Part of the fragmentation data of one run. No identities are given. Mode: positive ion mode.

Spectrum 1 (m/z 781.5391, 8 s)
- (80.9442 18)
- (196.8561 23)
- (198.8534 18)
- (254.8129 39)
- (256.8098 74)
- (258.8062 24)
- (312.7693 18)
- (314.7702 43)
- (316.7660 26)
- (365.0901 55)
- (372.7236 59)
- (374.7220 48)
- (428.6768 18)
- (430.6810 86)
- (432.6784 100)
- (434.6767 28)
- (546.5936 18)
- (548.5915 49)
- (550.5784 17)
- (606.5515 29)
- (608.5401 21)
- (778.4189 21)

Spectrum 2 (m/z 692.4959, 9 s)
- (203.0450 27)
- (244.8603 28)
- (254.8153 44)
- (256.8100 51)
- (302.8193 83)
- (304.8125 100)
- (338.7896 35)
- (360.7739 32)
- (362.7711 52)
- (365.0926 64)
- (372.7251 27)
- (418.7285 30)
- (420.7300 71)
- (422.7216 47)
- (428.6767 27)
- (470.6572 28)
- (472.6637 34)
- (478.6826 89)
- (480.6825 100)
- (482.6820 33)
- (536.6427 26)
- (538.6381 39)

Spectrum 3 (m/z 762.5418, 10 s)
- (203.0537 26)
- (254.8246 19)
- (256.8189 23)
- (258.8180 17)
- (365.1070 28)
- (368.7212 16)
- (412.7288 19)
- (424.6742 17)
- (468.6680 21)
- (470.6967 26)
- (472.6803 26)
- (526.6396 30)
- (527.1578 100)
- (528.6541 18)
- (530.6445 20)
- (550.6027 16)
- (586.5883 22)
- (586.7383 21)
- (600.5645 17)
- (646.5555 20)
- (664.5168 18)
- (716.4589 22)

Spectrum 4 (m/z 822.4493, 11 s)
- (80.9447 51)
- (203.0454 41)
- (256.8111 38)
- (364.7161 40)
- (365.0922 93)
- (366.7054 34)
- (412.7153 48)
- (470.6846 36)
- (472.6686 80)
- (526.6001 45)
- (527.1310 85)
- (527.1530 50)
- (528.6179 48)
- (530.6169 100)
- (532.6312 34)
- (586.5667 37)
- (588.5681 35)
- (590.5670 68)
- (778.3980 34)
- (780.3956 39)
- (782.4254 65)
- (784.4108 37)

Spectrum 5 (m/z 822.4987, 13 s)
- (80.9441 32)
- (198.8570 17)
- (203.0420 22)
- (254.8130 20)
- (256.8124 19)
- (365.0892 72)
- (372.7247 18)
- (374.7247 19)
- (384.7610 16)
- (412.7231 19)
- (414.7087 19)
- (470.6707 16)
- (472.6733 40)
- (527.1376 100)
- (530.6266 29)
- (532.6250 32)
- (586.5726 16)
- (778.4094 16)
- (780.4042 33)
- (782.3900 41)
- (782.4547 18)
- (784.4088 17)

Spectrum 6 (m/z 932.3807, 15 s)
- (80.9437 27)
- (203.0419 23)
- (256.8085 22)
- (365.0930 90)
- (480.6945 23)
- (522.6127 46)
- (524.6062 31)
- (527.1387 100)
- (536.6462 43)
- (538.6327 31)
- (580.5711 22)
- (582.5468 47)
- (584.5768 22)
- (594.5872 21)
- (638.5259 21)
- (640.5244 40)
- (642.5021 23)
- (660.5193 22)
- (698.4644 26)
- (700.4739 20)
- (780.4168 25)
- (888.3740 25)

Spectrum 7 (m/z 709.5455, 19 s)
- (80.9440 54)
- (203.0440 88)
- (254.8121 33)
- (267.0455 28)
- (365.0890 97)
- (368.7027 26)
- (428.6829 25)
- (432.6896 31)
- (527.1342 100)
- (536.6548 28)
- (542.5674 24)
- (548.5974 35)
- (550.5693 26)
- (588.5901 25)
- (598.5378 28)
- (600.5157 39)
- (631.6743 24)
- (656.5496 30)
- (660.4860 26)
- (664.5082 41)
- (666.4996 28)
- (704.5159 42)

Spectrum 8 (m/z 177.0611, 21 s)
- (61.0278 29)
- (84.9569 8)
- (89.0572 100)
- (130.9966 10)

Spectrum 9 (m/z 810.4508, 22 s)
- (80.9497 29)
- (196.8662 25)
- (203.0546 23)
- (254.8210 53)
- (256.8244 76)
- (258.8181 26)
- (365.1051 100)
- (372.7370 47)
- (374.7404 28)
- (430.6943 50)
- (432.7005 39)
- (478.7097 23)
- (480.7065 31)
- (488.6566 26)
- (490.6509 23)
- (527.1627 34)
- (530.6587 35)
- (548.6055 24)
- (778.4243 24)
- (780.4574 43)
- (782.4399 65)
- (784.4604 25)

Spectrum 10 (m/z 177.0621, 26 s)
- (61.0309 27)
- (84.9604 8)
- (89.0612 100)
- (131.0025 8)
- (177.0644 46)

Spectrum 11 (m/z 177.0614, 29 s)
- (61.0307 27)
- (84.9605 6)
- (89.0610 100)
- (131.0021 7)
- (177.0642 48)

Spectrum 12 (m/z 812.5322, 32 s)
- (80.9483 25)
- (198.8600 19)
- (203.0515 37)
- (254.8231 39)
- (256.8202 59)
- (258.8152 32)
- (316.7843 17)
- (365.1084 100)
- (370.7245 25)
- (372.7373 32)
- (374.7376 38)
- (424.6731 21)
- (432.6968 41)
- (490.6658 21)
- (527.1566 48)
- (532.6555 24)
- (550.6097 22)
- (780.4246 29)
- (780.4577 21)
- (782.4446 61)
- (784.4320 69)
- (786.4259 19)

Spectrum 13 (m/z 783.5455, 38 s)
- (198.8613 21)
- (203.0522 28)
- (254.8251 28)
- (256.8226 67)
- (258.8185 47)
- (314.7828 29)
- (316.7766 28)
- (365.1071 42)
- (372.7405 39)
- (374.7364 49)
- (376.7342 34)
- (428.7000 20)
- (430.6911 46)
- (432.6949 100)
- (434.6891 56)
- (490.6581 39)
- (492.6510 52)
- (550.6115 54)
- (608.5730 32)
- (666.5262 32)
- (668.5268 20)
- (778.4394 20)

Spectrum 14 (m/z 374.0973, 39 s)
- (73.0481 3)
- (198.8611 5)
- (256.8190 4)
- (257.9479 5)
- (258.8144 3)
- (268.0025 10)
- (268.9993 16)
- (269.9985 30)
- (284.0500 4)
- (356.0741 6)
- (357.0808 3)
- (358.0700 100)

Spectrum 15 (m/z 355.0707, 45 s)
- (73.0481 4)
- (80.9492 3)
- (82.9459 2)
- (164.9308 20)
- (179.0302 6)
- (200.8725 3)
- (239.0335 3)
- (239.1689 1)
- (250.8047 4)
- (250.9686 2)
- (257.0519 2)
- (267.0014 36)
- (267.0585 2)
- (268.9774 2)
- (281.0534 5)
- (285.0190 1)
- (296.8141 1)
- (297.0828 2)
- (308.7645 4)
- (355.0726 100)

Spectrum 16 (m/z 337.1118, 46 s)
- (80.9490 9)
- (157.0471 56)
- (157.0953 7)
- (158.9994 7)
- (177.0663 6)
- (190.8476 11)
- (203.0532 100)
- (216.8900 18)
- (219.0760 12)
- (221.0939 8)
- (242.9379 6)
- (248.8052 19)
- (249.0471 12)
- (253.1170 7)
- (266.1151 7)
- (279.0229 5)
- (279.0482 5)
- (279.0861 5)
- (290.9633 11)
- (291.0052 23)
- (301.1489 13)
- (337.1086 19)

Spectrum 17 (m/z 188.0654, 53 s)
- (84.0457 2)
- (98.9755 1)
- (114.0533 1)
- (117.9470 1)
- (124.0345 1)
- (129.1042 1)
- (130.0481 2)
- (130.0679 1)
- (141.9574 2)
- (142.1261 6)
- (143.1183 1)
- (146.9958 1)
- (147.1105 1)
- (156.1052 2)
- (160.1182 1)
- (160.1388 1)
- (170.0818 2)
- (179.1156 1)
- (188.0686 100)

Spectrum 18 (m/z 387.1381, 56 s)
- (142.9476 15)
- (164.9290 15)
- (176.0670 7)
- (177.0628 4)
- (203.0531 100)
- (207.0278 6)
- (207.0733 19)
- (209.0387 4)
- (211.0515 4)
- (241.0490 6)
- (257.2488 7)
- (267.0443 4)
- (281.0443 7)
- (283.0533 25)
- (297.1180 4)
- (299.0610 4)
- (299.0973 5)
- (299.3084 5)
- (328.9902 4)
- (329.0861 98)
- (351.0145 5)
- (369.0943 6)

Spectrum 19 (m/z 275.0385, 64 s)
- (98.9758 6)
- (120.9661 97)
- (136.9312 31)
- (142.9487 6)
- (158.9721 10)
- (177.0634 100)
- (182.9737 40)
- (187.0271 33)
- (188.9863 14)
- (190.0309 6)
- (193.0285 9)
- (217.0165 6)
- (217.0542 7)
- (217.0635 12)
- (229.0056 51)
- (229.0422 7)
- (229.2184 8)
- (233.9789 6)
- (234.0186 14)
- (238.8552 13)
- (257.1156 7)
- (257.1432 6)

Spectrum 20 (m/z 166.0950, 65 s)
- (120.0814 100)
- (121.0652 3)
- (131.0500 3)
- (149.0600 5)

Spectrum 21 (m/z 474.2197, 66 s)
- (86.0958 17)
- (132.1026 100)
- (155.0790 4)
- (164.9283 12)
- (176.0642 4)
- (240.1052 4)
- (262.9173 5)
- (272.9148 4)
- (276.1063 4)
- (290.0897 6)
- (294.1048 9)
- (311.9842 5)
- (319.9610 6)
- (323.1303 4)
- (327.1103 5)
- (353.1742 4)
- (358.8436 6)
- (376.1671 5)
- (376.8452 4)
- (416.1009 6)
- (416.1437 15)
- (456.1487 10)

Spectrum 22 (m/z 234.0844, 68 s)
- (128.1082 7)
- (130.9755 4)
- (131.9494 4)
- (132.1034 13)
- (146.9735 7)
- (158.9738 34)
- (160.9525 12)
- (160.9874 8)
- (174.1143 14)
- (175.9765 7)
- (187.9812 5)
- (188.0123 16)
- (188.1296 69)
- (188.9855 100)
- (189.9937 5)
- (192.0070 7)
- (192.9810 5)
- (198.1121 15)
- (206.9989 6)
- (216.1228 6)
- (218.9962 6)
- (234.0860 85)

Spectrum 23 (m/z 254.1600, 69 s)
- (84.0810 1)
- (120.0825 5)
- (149.0608 1)
- (155.0490 1)
- (156.0840 5)
- (165.0617 1)
- (166.0392 1)
- (166.0852 13)
- (167.1165 2)
- (194.1287 4)
- (195.1130 15)
- (195.9453 2)
- (198.1281 1)
- (207.9567 1)
- (208.0391 1)
- (208.0625 1)
- (212.1373 1)
- (212.9341 2)
- (236.0879 2)
- (237.1322 3)
- (245.1184 1)
- (254.1629 100)

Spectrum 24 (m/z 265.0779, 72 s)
- (149.0315 7)
- (158.9975 5)
- (173.0123 17)
- (177.0642 100)
- (207.0771 8)
- (265.0807 54)

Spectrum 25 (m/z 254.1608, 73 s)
- (120.0815 3)
- (134.0870 1)
- (156.0853 6)
- (166.0855 15)
- (167.1220 1)
- (183.9064 1)
- (194.1299 5)
- (194.9784 1)
- (195.1124 16)
- (195.9305 1)
- (196.0510 1)
- (197.0592 1)
- (198.1317 1)
- (207.9648 2)
- (208.0954 1)
- (210.0297 1)
- (212.1402 1)
- (236.0352 1)
- (236.0927 1)
- (237.0876 1)
- (237.1405 2)
- (254.1626 100)

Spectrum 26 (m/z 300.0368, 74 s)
- (196.0033 4)
- (208.0151 4)
- (211.0118 9)
- (211.9158 11)
- (227.0140 14)
- (238.9868 4)
- (240.9950 7)
- (242.0296 10)
- (242.1554 6)
- (245.0196 5)
- (254.0002 15)
- (254.0331 22)
- (254.0510 6)
- (255.0066 100)
- (255.0378 4)
- (258.2515 5)
- (259.0109 9)
- (282.0482 9)
- (282.1303 14)
- (283.0497 9)
- (284.0509 64)
- (300.0396 40)

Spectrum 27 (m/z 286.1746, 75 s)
- (86.0977 13)
- (132.1026 100)
- (152.0542 4)
- (152.0679 4)
- (155.0813 6)
- (157.0521 5)
- (157.0896 4)
- (169.9087 12)
- (185.9015 23)
- (188.0687 8)
- (197.9032 9)
- (197.9362 10)
- (198.1304 7)
- (198.9409 8)
- (212.9252 12)
- (239.0363 4)
- (240.0368 29)
- (240.1595 4)
- (240.9569 19)
- (241.9631 10)
- (244.9772 14)
- (268.0222 10)

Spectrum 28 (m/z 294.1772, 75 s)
- (84.0820 6)
- (129.1036 6)
- (147.1129 3)
- (158.9744 4)
- (230.1404 15)
- (248.1501 8)
- (258.1375 27)
- (276.1471 100)
- (277.1538 14)
- (294.1815 71)

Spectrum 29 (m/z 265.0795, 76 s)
- (149.0327 8)
- (173.0111 21)
- (177.0640 100)
- (207.0729 7)
- (265.0807 71)

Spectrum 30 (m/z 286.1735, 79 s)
- (86.0965 15)
- (130.0505 5)
- (132.1022 100)
- (152.0559 8)
- (153.9145 5)
- (155.0798 10)
- (157.0493 6)
- (157.1076 8)
- (170.9148 7)
- (185.8995 21)
- (193.9176 6)
- (197.9004 7)
- (197.9345 6)
- (198.1259 5)
- (212.9293 8)
- (239.9576 5)
- (240.0385 5)
- (240.9573 33)
- (241.9685 10)
- (244.9770 19)
- (268.0168 5)
- (277.1393 6)

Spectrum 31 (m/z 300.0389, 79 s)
- (125.0682 9)
- (153.0656 6)
- (155.0813 5)
- (166.0836 9)
- (195.9446 7)
- (196.9010 4)
- (210.0885 5)
- (211.0212 15)
- (211.9191 6)
- (227.0117 16)
- (241.9919 4)
- (253.9597 6)
- (253.9991 18)
- (254.0346 45)
- (255.0065 100)
- (259.0071 12)
- (282.0561 10)
- (282.0944 6)
- (282.1270 6)
- (283.0504 7)
- (284.0522 53)
- (300.0428 35)

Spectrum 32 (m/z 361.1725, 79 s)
- (129.0995 29)
- (157.0936 9)
- (164.9301 31)
- (177.0666 49)
- (205.0802 17)
- (207.0151 20)
- (207.0762 100)
- (228.1333 19)
- (229.1097 14)
- (242.1832 16)
- (244.8858 11)
- (248.0864 16)
- (252.8345 16)
- (263.1041 20)
- (269.0529 28)
- (273.0303 14)
- (273.2798 14)
- (287.0544 12)
- (315.0079 11)
- (315.1279 16)
- (343.1624 9)
- (343.2018 13)

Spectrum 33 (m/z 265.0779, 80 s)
- (149.0329 8)
- (173.0105 26)
- (177.0637 100)
- (205.0091 5)
- (207.0717 7)
- (207.0849 4)
- (265.0811 68)

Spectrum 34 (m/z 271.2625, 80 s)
- (71.0874 5)
- (83.0866 2)
- (97.1031 5)
- (103.0757 3)
- (136.0623 3)
- (136.9314 10)
- (138.0732 3)
- (153.0020 4)
- (155.0804 2)
- (163.1461 4)
- (181.0364 3)
- (183.0470 26)
- (185.0419 3)
- (201.0599 3)
- (201.0859 3)
- (224.9890 31)
- (225.0643 6)
- (229.0926 31)
- (229.2204 20)
- (242.9972 3)
- (253.0722 7)
- (271.2650 100)

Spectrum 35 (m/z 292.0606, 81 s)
- (130.9445 7)
- (146.9749 7)
- (158.0023 12)
- (158.9707 26)
- (160.9911 28)
- (175.9762 16)
- (188.0108 26)
- (188.0227 13)
- (188.9840 100)
- (190.0207 8)
- (190.0392 10)
- (203.0503 6)
- (204.0038 10)
- (204.0117 8)
- (204.0545 19)
- (218.9939 16)
- (234.0202 89)
- (234.0555 9)
- (234.0886 9)
- (246.0885 6)
- (274.1147 6)
- (275.1302 13)

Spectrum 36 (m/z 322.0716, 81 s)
- (145.9690 10)
- (158.9759 42)
- (160.9541 8)
- (160.9888 17)
- (161.9943 13)
- (175.1204 23)
- (175.9772 31)
- (188.0097 24)
- (188.0193 18)
- (188.9848 86)
- (192.0104 13)
- (206.9885 6)
- (215.9745 16)
- (218.9925 10)
- (229.9998 6)
- (233.9812 15)
- (234.0218 100)
- (258.1240 19)
- (263.1433 9)
- (276.0481 7)
- (305.1665 36)
- (322.0710 9)

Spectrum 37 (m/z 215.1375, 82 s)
- (70.0664 8)
- (72.0836 7)
- (89.0594 2)
- (95.0707 2)
- (98.9799 5)
- (109.1011 5)
- (116.0717 20)
- (127.0372 3)
- (127.1120 22)
- (128.9991 8)
- (155.0847 7)
- (156.9925 3)
- (157.0340 26)
- (157.0997 14)
- (157.1255 1)
- (169.0961 4)
- (169.1323 2)
- (173.1382 4)
- (174.0193 2)
- (179.0850 2)
- (197.1023 2)
- (215.1389 100)

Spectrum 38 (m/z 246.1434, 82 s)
- (72.0818 18)
- (90.9823 12)
- (129.0708 8)
- (129.1013 15)
- (133.0654 13)
- (143.1205 22)
- (147.0767 8)
- (155.1137 15)
- (157.0296 8)
- (157.0996 31)
- (166.0826 11)
- (171.1123 15)
- (175.1021 11)
- (187.1075 10)
- (187.9891 25)
- (200.1351 21)
- (204.0316 14)
- (211.1099 9)
- (212.0928 70)
- (228.1089 17)
- (228.1334 17)
- (229.1191 100)

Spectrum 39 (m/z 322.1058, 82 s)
- (158.9734 32)
- (160.9508 6)
- (160.9897 10)
- (166.0607 6)
- (166.0829 7)
- (175.1171 14)
- (175.9785 17)
- (188.0137 36)
- (188.9854 78)
- (189.9939 6)
- (190.0312 9)
- (192.0056 11)
- (215.9749 6)
- (218.9954 16)
- (229.9930 8)
- (233.9814 7)
- (234.0202 100)
- (234.0532 7)
- (262.1554 7)
- (276.0386 6)
- (305.1637 36)
- (322.1047 9)

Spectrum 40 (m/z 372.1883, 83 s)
- (73.0486 5)
- (267.0001 16)
- (268.0013 41)
- (282.0518 3)
- (355.0742 3)
- (356.0719 100)

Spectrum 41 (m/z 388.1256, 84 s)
- (127.0890 7)
- (164.9314 7)
- (211.0172 8)
- (217.1160 8)
- (223.9782 7)
- (227.0160 13)
- (234.0433 8)
- (242.1136 9)
- (253.9997 11)
- (254.0384 26)
- (255.0108 51)
- (260.1262 9)
- (267.0017 29)
- (290.0879 12)
- (300.0402 54)
- (305.9743 12)
- (330.0924 10)
- (341.9417 12)
- (342.0819 11)
- (355.0698 100)
- (370.1820 7)
- (371.1078 25)

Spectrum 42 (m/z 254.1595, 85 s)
- (120.0817 4)
- (137.0708 1)
- (156.0855 8)
- (158.0036 1)
- (158.9698 2)
- (165.9113 1)
- (166.0488 1)
- (166.0855 13)
- (167.9231 1)
- (183.0834 1)
- (194.1272 6)
- (195.1138 16)
- (195.9138 2)
- (207.9935 1)
- (208.0708 1)
- (208.1048 1)
- (210.0212 1)
- (235.8468 1)
- (236.0535 1)
- (236.0936 1)
- (237.1345 2)
- (254.1617 100)

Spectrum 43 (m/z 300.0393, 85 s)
- (125.0694 7)
- (153.0678 9)
- (195.9173 4)
- (207.9548 3)
- (210.0925 3)
- (211.0176 9)
- (211.9146 5)
- (213.0281 3)
- (223.9899 4)
- (227.0145 25)
- (228.0183 5)
- (242.0057 14)
- (242.0372 8)
- (254.0006 20)
- (254.0352 25)
- (255.0087 100)
- (273.0070 7)
- (282.0572 13)
- (282.1181 5)
- (282.1417 4)
- (283.0487 6)
- (284.0512 56)

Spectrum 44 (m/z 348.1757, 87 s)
- (86.0970 20)
- (132.1007 66)
- (136.0618 100)
- (173.1296 22)
- (177.0608 10)
- (187.1440 13)
- (201.1234 53)
- (215.1353 23)
- (217.0875 9)
- (229.1139 13)
- (229.1260 15)
- (231.0952 13)
- (235.0947 11)
- (243.1388 11)
- (247.1290 8)
- (290.0823 16)
- (301.9745 10)
- (302.0551 13)
- (306.9726 11)
- (306.9894 8)
- (330.1700 19)
- (348.1725 21)

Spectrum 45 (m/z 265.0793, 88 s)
- (149.0311 11)
- (173.0121 26)
- (177.0626 100)
- (207.0722 7)
- (265.0797 87)

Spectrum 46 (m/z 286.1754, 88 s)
- (70.0684 7)
- (86.0967 20)
- (132.1023 100)
- (152.0587 14)
- (155.0725 5)
- (169.9053 12)
- (170.9156 6)
- (185.9046 39)
- (188.0730 5)
- (196.9401 5)
- (197.9068 18)
- (197.9366 23)
- (198.9474 26)
- (212.9255 19)
- (239.0317 6)
- (239.9544 11)
- (240.0422 25)
- (240.1669 6)
- (240.9550 40)
- (241.9607 9)
- (243.9819 7)
- (244.9770 15)

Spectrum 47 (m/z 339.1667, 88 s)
- (142.9485 6)
- (155.0803 43)
- (159.0285 4)
- (177.0570 7)
- (185.0425 6)
- (185.0914 100)
- (202.1788 47)
- (234.9071 8)
- (281.0926 5)
- (293.0571 9)
- (293.0834 5)
- (321.0489 5)
- (321.1067 16)

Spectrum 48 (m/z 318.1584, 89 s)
- (86.0963 25)
- (132.0997 30)
- (136.9284 31)
- (143.1180 81)
- (144.1199 36)
- (148.0634 69)
- (171.1134 48)
- (172.1154 24)
- (185.1638 68)
- (199.1475 34)
- (201.1253 100)
- (205.0849 35)
- (213.1568 42)
- (215.0520 27)
- (229.1186 93)
- (229.9845 22)
- (254.0397 22)
- (255.0061 32)
- (272.2698 39)
- (300.0320 52)
- (300.0463 39)
- (300.1177 21)

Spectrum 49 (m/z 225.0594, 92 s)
- (57.0707 4)
- (123.0043 26)
- (136.9316 25)
- (137.0583 10)
- (151.0335 9)
- (155.0899 3)
- (167.0361 3)
- (167.0785 5)
- (167.0880 5)
- (167.1200 3)
- (178.9954 19)
- (179.0384 9)
- (179.0651 18)
- (179.0787 11)
- (179.1185 6)
- (183.1024 12)
- (197.0782 8)
- (197.0918 11)
- (207.0405 11)
- (207.0969 5)
- (209.0296 100)
- (211.0075 5)

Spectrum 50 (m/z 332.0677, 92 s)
- (132.1010 16)
- (171.1522 58)
- (177.0630 78)
- (178.0679 100)
- (185.9113 24)
- (197.9358 20)
- (198.9451 15)
- (203.0457 24)
- (203.0581 20)
- (211.9179 25)
- (212.9299 42)
- (226.0022 100)
- (240.0368 50)
- (241.9527 30)
- (241.9942 15)
- (243.9856 22)
- (244.0154 76)
- (244.9949 22)
- (285.9845 28)
- (286.0028 16)
- (286.0203 28)
- (314.0656 38)

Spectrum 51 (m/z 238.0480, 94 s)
- (115.9555 6)
- (116.9616 18)
- (120.0794 5)
- (131.9491 13)
- (133.9621 6)
- (136.0670 5)
- (145.9646 13)
- (146.0024 44)
- (146.9742 62)
- (148.0183 11)
- (164.9860 6)
- (167.0625 5)
- (176.9833 26)
- (180.0839 5)
- (192.0077 100)
- (192.0453 17)
- (192.1017 22)
- (203.0300 5)
- (210.1415 5)
- (220.0934 13)
- (221.1221 5)
- (222.0869 5)

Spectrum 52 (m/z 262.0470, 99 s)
- (130.9799 20)
- (136.0608 11)
- (145.9666 20)
- (157.9672 11)
- (158.0042 48)
- (158.0386 9)
- (158.9729 64)
- (159.1155 8)
- (160.0203 15)
- (171.9802 8)
- (172.0222 7)
- (173.0137 24)
- (174.0179 32)
- (188.9859 24)
- (204.0097 100)
- (204.0549 10)
- (216.0263 11)
- (216.0747 12)
- (216.1187 9)
- (217.0164 8)
- (243.9733 8)
- (244.0893 11)

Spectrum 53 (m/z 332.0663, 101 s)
- (171.1501 33)
- (177.0655 85)
- (178.0669 98)
- (183.9889 14)
- (185.9015 22)
- (197.9006 14)
- (197.9381 21)
- (199.1469 32)
- (203.0501 37)
- (211.9180 17)
- (212.9234 14)
- (226.0032 58)
- (233.1150 16)
- (234.0825 12)
- (240.0372 32)
- (240.9574 24)
- (243.9450 12)
- (244.0156 100)
- (256.0116 13)
- (274.0360 12)
- (285.9924 37)
- (314.0697 18)

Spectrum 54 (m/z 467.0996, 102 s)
- (216.9521 1)
- (225.0604 1)
- (239.0321 1)
- (254.9877 2)
- (269.1022 2)
- (276.8174 1)
- (276.9849 1)
- (283.0598 2)
- (291.0083 15)
- (291.0356 2)
- (312.9370 2)
- (312.9600 2)
- (312.9926 5)
- (313.0289 1)
- (321.0237 3)
- (379.0054 2)
- (379.0332 2)
- (379.1452 1)
- (403.1943 4)
- (447.0776 2)
- (449.0625 2)
- (467.1050 100)

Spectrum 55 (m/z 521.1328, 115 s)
- (147.0644 13)
- (177.0699 9)
- (221.0868 11)
- (223.0687 17)
- (281.0525 73)
- (282.0510 38)
- (283.0508 100)
- (291.0096 19)
- (308.9881 9)
- (328.9656 23)
- (331.1266 11)
- (335.0318 15)
- (343.0106 12)
- (343.0266 10)
- (366.9683 13)
- (367.0368 10)
- (367.1032 80)
- (375.1576 13)
- (385.1225 13)
- (416.0400 13)
- (417.0356 36)
- (503.1979 13)

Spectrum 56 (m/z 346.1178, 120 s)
- (120.0791 5)
- (125.0720 9)
- (152.0575 37)
- (153.0653 5)
- (166.0853 12)
- (171.1481 5)
- (199.1450 6)
- (211.0174 4)
- (227.0143 31)
- (228.0188 7)
- (241.9990 15)
- (246.9735 4)
- (253.9989 14)
- (254.0367 61)
- (255.0078 80)
- (256.0539 12)
- (258.0190 4)
- (259.0024 6)
- (270.0343 6)
- (300.0428 100)
- (300.0865 4)
- (304.9852 4)

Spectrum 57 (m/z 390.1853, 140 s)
- (215.1376 33)
- (223.0610 16)
- (224.0640 18)
- (234.9921 16)
- (235.9931 11)
- (243.1371 46)
- (255.0098 14)
- (256.0120 12)
- (256.0458 20)
- (257.0177 25)
- (259.0934 20)
- (268.9919 19)
- (276.1105 14)
- (277.1031 19)
- (282.0526 22)
- (300.0436 16)
- (302.0585 58)
- (343.9525 14)
- (344.0483 12)
- (357.0464 13)
- (357.0741 100)
- (373.0956 26)

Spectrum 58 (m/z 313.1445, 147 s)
- (91.0542 15)
- (136.9303 15)
- (149.0234 26)
- (155.0864 6)
- (156.0828 8)
- (157.0965 18)
- (181.0634 5)
- (207.0251 6)
- (209.0068 8)
- (209.0274 5)
- (211.0173 33)
- (223.0664 13)
- (224.9904 13)
- (225.0622 37)
- (249.0391 5)
- (249.0498 5)
- (254.0359 7)
- (255.0076 100)
- (257.2451 11)
- (267.0047 6)
- (267.0831 16)
- (295.0763 5)

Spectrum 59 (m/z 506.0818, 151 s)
- (155.0804 4)
- (263.9604 18)
- (305.9705 100)
- (306.9765 8)
- (307.9907 8)
- (323.9740 6)
- (326.1275 6)
- (351.9741 12)
- (352.0120 24)
- (352.1056 4)
- (362.0652 4)
- (401.9816 7)
- (460.0491 20)
- (488.1936 5)

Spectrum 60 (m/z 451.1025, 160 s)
- (239.0331 62)
- (257.0439 6)
- (277.0233 6)
- (295.0275 9)
- (295.0915 3)
- (297.0236 100)
- (297.0594 3)
- (315.0314 11)
- (353.0538 9)
- (361.0707 3)
- (363.0338 5)
- (371.1386 6)
- (393.0811 6)
- (393.1026 13)
- (404.9371 3)
- (404.9819 4)
- (405.0592 5)
- (405.0812 4)
- (433.0985 5)
- (433.1243 5)
- (451.0992 5)

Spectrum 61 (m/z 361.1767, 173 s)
- (86.0957 11)
- (143.1225 7)
- (155.0844 8)
- (189.1238 9)
- (191.0653 17)
- (201.1222 8)
- (207.0238 14)
- (207.0759 100)
- (242.1572 10)
- (243.0980 8)
- (255.0069 13)
- (255.0366 13)
- (257.0165 7)
- (273.0109 13)
- (297.8651 9)
- (303.0852 10)
- (314.9990 8)
- (315.0576 8)
- (320.1115 7)
- (343.0227 7)
- (343.1526 9)
- (343.1811 16)

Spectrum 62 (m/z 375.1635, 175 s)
- (73.0469 5)
- (75.0432 3)
- (113.0610 4)
- (155.0816 27)
- (221.0908 76)
- (229.0044 4)
- (229.1166 4)
- (241.0510 8)
- (262.1077 7)
- (268.9964 21)
- (270.0006 11)
- (270.9957 35)
- (283.0531 3)
- (287.0048 5)
- (329.0615 7)
- (357.0708 8)
- (359.0672 100)

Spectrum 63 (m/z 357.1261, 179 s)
- (115.0404 12)
- (129.1017 23)
- (155.0847 8)
- (187.1019 10)
- (203.0550 100)
- (203.1400 10)
- (223.0578 44)
- (241.0519 8)
- (253.0479 20)
- (267.0005 8)
- (267.9959 12)
- (268.9966 56)
- (269.0220 8)
- (269.0454 21)
- (283.0410 9)
- (299.2928 8)
- (310.9777 9)
- (311.0386 8)
- (311.0714 11)
- (311.1089 23)
- (329.1905 31)
- (330.1981 28)

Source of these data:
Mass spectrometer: TripleTOF 5600
Treatment: 1 M NaCl (optimal)
Material: culture medium
Method: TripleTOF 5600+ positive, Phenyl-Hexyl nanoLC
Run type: medium control
Title: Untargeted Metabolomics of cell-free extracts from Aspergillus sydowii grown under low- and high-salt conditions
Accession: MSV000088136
